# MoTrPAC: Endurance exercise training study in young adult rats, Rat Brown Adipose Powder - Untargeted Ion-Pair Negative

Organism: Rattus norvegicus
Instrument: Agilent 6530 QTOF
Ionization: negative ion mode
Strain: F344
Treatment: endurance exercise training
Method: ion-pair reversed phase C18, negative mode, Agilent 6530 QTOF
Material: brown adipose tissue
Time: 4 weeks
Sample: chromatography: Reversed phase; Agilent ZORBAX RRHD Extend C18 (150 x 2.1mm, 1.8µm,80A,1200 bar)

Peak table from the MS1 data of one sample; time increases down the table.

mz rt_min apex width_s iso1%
476.261 17.14 7.1e3 7 25
473.286 17.14 5.0e3 7 27
605.406 17.14 4.3e3 6 51
491.191 17.14 4.2e3 7 -
479.236 17.14 3.8e3 7 -
1037.879 17.14 2.8e3 7 79
723.553 17.14 2.5e3 5 -
668.404 17.16 5.9e3 7 37
639.578 17.16 2.5e3 7 53
383.318 17.19 2.6e3 7 -
409.311 17.21 9.8e3 6 32
1115.446 17.23 2.7e3 6 56
945.488 17.24 7.4e3 6 63
1030.467 17.24 3.8e3 6 56
446.331 17.26 5.8e3 6 28
606.380 17.28 1.0e4 7 42
590.445 17.28 9.2e3 6 38
373.311 17.28 2.9e3 7 -
463.289 17.29 9.5e3 7 31
684.397 17.29 7.2e3 6 38
621.400 17.29 5.7e3 6 36
477.306 17.31 4.9e3 6 37
651.381 17.33 3.5e3 8 41
857.561 17.33 3.0e3 15 -
472.347 17.34 9.8e3 6 32
379.283 17.39 2.9e3 6 -
632.393 17.39 2.6e3 5 -
313.171 17.41 2.4e3 10 -
839.487 17.43 5.0e3 7 -
494.329 17.44 2.6e3 17 -
